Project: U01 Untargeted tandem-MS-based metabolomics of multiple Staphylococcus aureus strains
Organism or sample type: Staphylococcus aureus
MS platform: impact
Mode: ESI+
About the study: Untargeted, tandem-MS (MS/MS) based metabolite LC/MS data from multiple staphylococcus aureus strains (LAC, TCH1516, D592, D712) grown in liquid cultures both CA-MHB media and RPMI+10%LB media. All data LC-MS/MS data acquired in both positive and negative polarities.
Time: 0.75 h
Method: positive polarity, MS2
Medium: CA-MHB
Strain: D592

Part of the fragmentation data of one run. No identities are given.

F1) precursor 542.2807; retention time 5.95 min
strong (>30%): 120.0792 136.0729 155.0773 183.1484 213.0847 217.1327 312.1554 337.2250 475.2142
medium (5-30%): 233.1274 245.1267 367.1667 447.2206 448.2342

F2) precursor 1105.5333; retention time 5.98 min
strong (>30%): 1105.5291
medium (5-30%): 229.1604 245.1136 344.1852 345.1792 927.5085 1084.5469
weak (<5%): 183.1528 261.1253 296.2021 383.2309 882.4413 1085.5684 1101.6348

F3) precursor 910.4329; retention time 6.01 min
strong (>30%): 910.4367
medium (5-30%): 229.1552 797.3587
weak (<5%): 183.1532 214.1185 227.1104 326.2075 344.1764 360.2104 361.1712 440.2572 622.0273 798.3503 908.9200

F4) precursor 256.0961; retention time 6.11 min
strong (>30%): 171.0430 182.0585
medium (5-30%): 143.0459 153.0634 155.0469 172.0484 181.0642 183.0646 184.0698 199.0780 212.2344 213.2457 227.0573 228.0684

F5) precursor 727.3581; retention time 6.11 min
strong (>30%): 183.1483 211.1433 374.1600 402.1539
medium (5-30%): 116.0682 212.1453 229.1543 307.0808 326.2055 375.1637 403.1574 499.2018
weak (<5%): 184.1514 327.2050

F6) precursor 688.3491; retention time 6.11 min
strong (>30%): 183.1473 211.1423 335.1485 363.1433
medium (5-30%): 116.0670 199.0744 212.1448 229.1514 250.0619 268.0694 326.2059 336.1530 364.1441 460.1927

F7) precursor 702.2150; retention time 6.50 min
strong (>30%): 223.0627 281.0514 299.0619 355.0698 359.0283
medium (5-30%): 225.0421 266.9987 285.0101 297.0801 341.0179 356.0706 357.0646 371.1044 429.0876

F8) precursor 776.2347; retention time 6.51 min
strong (>30%): 355.0700 356.0721
medium (5-30%): 223.0633 266.9974 281.0500 285.0087 297.0826 299.0617 300.0636 341.0161 357.0639 359.0260 371.1028 429.0849

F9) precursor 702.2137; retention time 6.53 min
strong (>30%): 223.0628 285.0095 299.0613 355.0705 356.0697 359.0280
medium (5-30%): 225.0435 266.9979 281.0513 341.0177 342.0171 357.0692 371.1020 429.0893

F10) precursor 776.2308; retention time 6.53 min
strong (>30%): 299.0639 355.0705 356.0721
medium (5-30%): 223.0644 266.9973 281.0515 285.0081 341.0201 357.0664 359.0289 371.0997 372.1059 429.0895 430.0877

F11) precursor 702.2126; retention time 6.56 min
strong (>30%): 223.0640 285.0086 299.0623 355.0705 356.0699 359.0290
medium (5-30%): 225.0436 267.0008 281.0493 341.0163 342.0181 357.0705 371.0988 429.0916

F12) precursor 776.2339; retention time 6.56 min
strong (>30%): 299.0632 355.0706 356.0713
medium (5-30%): 223.0605 267.0003 281.0499 285.0005 297.0787 341.0218 359.0319 360.0288 371.0994 429.0787 445.1121

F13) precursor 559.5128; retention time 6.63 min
strong (>30%): 223.0648 357.0686 559.5133
medium (5-30%): 224.0658 225.0551 226.0534 283.0486 284.0509 287.0113 299.0595 301.0576 302.0612 356.0713 358.0708

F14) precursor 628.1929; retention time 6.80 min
strong (>30%): 223.0633 285.0086 299.0610 355.0697 356.0710
medium (5-30%): 224.0636 225.0430 266.9995 281.0511 300.0636 341.0188 357.0683 359.0277 371.1012

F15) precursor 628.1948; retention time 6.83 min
strong (>30%): 223.0621 285.0114 299.0637 355.0697 356.0727
medium (5-30%): 224.0616 225.0428 266.9974 281.0518 300.0692 341.0159 357.0685 359.0331 371.0967

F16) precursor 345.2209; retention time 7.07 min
strong (>30%): 110.0688
medium (5-30%): 122.0725 149.0970 178.1347 179.1380 191.0739 191.1418 220.1451 223.1553 242.2524 252.1557 295.1559 296.2354

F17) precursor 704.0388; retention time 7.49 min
strong (>30%): 644.0092
medium (5-30%): 167.0888 242.1264 254.1062 266.9836 376.0164 421.9581 442.1327 444.7403 531.9290 585.5150 605.0221 645.0216 699.8081

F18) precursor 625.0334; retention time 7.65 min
strong (>30%): 622.0283 623.0313
medium (5-30%): 540.0040
weak (<5%): 393.9723 455.9861 475.9939 477.9883 541.0041 558.0148

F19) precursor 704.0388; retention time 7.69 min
strong (>30%): 644.0087
medium (5-30%): 215.1320 216.1036 438.3464 468.7408 480.8594 498.0015 515.0825 545.2977 602.0255 622.0231 645.0104 646.0265 698.9861

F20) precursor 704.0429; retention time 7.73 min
strong (>30%): 644.0106
medium (5-30%): 378.9521 480.3785 582.0270 602.0160 622.0337 645.0071
weak (<5%): 125.0320 442.9978 474.8604 479.1968 646.0369 677.9630 685.9960

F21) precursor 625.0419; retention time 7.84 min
strong (>30%): 622.0287
medium (5-30%): 477.9899 540.0058 623.0325
weak (<5%): 393.9713 413.9752 475.9926 541.0078 558.0182

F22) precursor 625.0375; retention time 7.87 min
strong (>30%): 622.0281 623.0323
medium (5-30%): 477.9890 540.0046
weak (<5%): 393.9704 455.9867 475.9943 541.0064 558.0164

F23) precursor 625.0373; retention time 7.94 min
strong (>30%): 622.0289
medium (5-30%): 540.0071 623.0316
weak (<5%): 393.9717 455.9884 475.9929 477.9883 541.0100 558.0156

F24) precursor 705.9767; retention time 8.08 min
strong (>30%): 644.0141
medium (5-30%): 84.0768 250.0696 499.3453 602.0222 622.0397 643.9332 645.0307 646.0001 685.9650 705.9801
weak (<5%): 140.0658 306.8914 476.8897

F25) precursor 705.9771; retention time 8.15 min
strong (>30%): 644.0096
medium (5-30%): 540.0168 602.0262 603.0312 622.0146 639.9771 645.0074 705.9765
weak (<5%): 392.8986 457.0163 502.7702 564.9152 578.0960 648.6724

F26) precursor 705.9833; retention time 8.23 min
strong (>30%): 644.0118
medium (5-30%): 84.0802 582.0048 602.0430 622.0240 645.0125 705.9802
weak (<5%): 57.0133 415.0730 487.1833 495.7451 619.9815 685.3612 685.9694

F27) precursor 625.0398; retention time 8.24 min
strong (>30%): 622.0295
medium (5-30%): 540.0075 623.0330
weak (<5%): 393.9698 413.9771 455.9853 475.9944 477.9903 541.0098 558.0184

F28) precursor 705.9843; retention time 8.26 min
strong (>30%): 644.0082 705.9789
medium (5-30%): 487.8789 602.0232 602.0804 622.0351 645.0038
weak (<5%): 84.0772 280.1424 458.7606 514.9854 582.0282 585.7960 614.9838

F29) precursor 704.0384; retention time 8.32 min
strong (>30%): 644.0115
medium (5-30%): 140.0649 205.0877 370.9126 518.9482 602.0416 613.9103 645.0129 685.9842
weak (<5%): 492.7885 582.0295 644.8582 677.9786 679.9712

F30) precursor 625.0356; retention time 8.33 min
strong (>30%): 622.0288
medium (5-30%): 540.0057 623.0317
weak (<5%): 393.9722 455.9854 475.9958 477.9885 541.0086 558.0151
